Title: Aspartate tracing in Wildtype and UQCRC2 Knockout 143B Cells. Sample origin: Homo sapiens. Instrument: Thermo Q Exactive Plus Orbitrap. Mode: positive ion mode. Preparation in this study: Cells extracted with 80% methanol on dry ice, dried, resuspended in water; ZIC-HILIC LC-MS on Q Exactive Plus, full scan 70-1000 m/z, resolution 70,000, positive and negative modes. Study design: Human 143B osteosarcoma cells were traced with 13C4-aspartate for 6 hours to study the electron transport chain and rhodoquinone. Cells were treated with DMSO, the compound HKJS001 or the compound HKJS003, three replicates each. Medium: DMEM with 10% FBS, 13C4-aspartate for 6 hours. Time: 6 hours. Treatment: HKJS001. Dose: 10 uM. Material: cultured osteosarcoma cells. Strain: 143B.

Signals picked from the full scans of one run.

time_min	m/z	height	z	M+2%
3.28	393.297	6.1e4	-	-
3.28	108.081	5.3e4	-	-
3.28	470.420	4.6e4	-	-
3.28	284.294	4.6e4	-	-
3.28	140.126	4.4e4	-	-
3.28	444.404	4.1e4	-	-
3.28	97.040	3.8e4	-	-
3.28	268.139	2.9e4	-	-
3.28	265.216	2.8e4	-	-
3.28	214.253	2.6e4	-	-
3.30	117.960	4.6e4	-	-
3.30	249.184	4.0e4	-	-
3.30	304.299	3.5e4	-	-
3.30	810.596	3.4e4	-	-
3.30	286.958	3.3e4	-	-
3.30	216.123	3.2e4	-	-
3.30	332.185	3.0e4	-	-
3.33	456.125	9.1e4	-	-
3.33	109.065	4.9e4	-	-
3.33	213.112	3.5e4	-	-
3.33	283.226	2.5e4	-	-
3.35	85.011	4.5e4	-	-
3.35	134.117	3.0e4	-	-
3.35	151.112	2.5e4	-	-
3.38	186.149	3.6e4	-	-
3.40	212.033	3.6e4	-	-
3.40	759.219	2.5e4	-	-
3.42	90.018	3.4e4	-	-
3.42	176.093	2.9e4	-	-
3.45	185.082	3.3e4	-	-
3.45	98.060	2.9e4	-	-
3.47	173.155	3.4e4	-	-
3.47	123.117	3.3e4	-	-
3.47	198.112	3.0e4	-	-
3.47	364.226	2.8e4	-	-
3.50	488.394	6.1e4	-	-
3.50	147.076	4.4e4	-	-
3.50	824.766	3.6e4	-	-
3.50	214.180	3.3e4	-	-
3.50	223.096	3.3e4	-	-
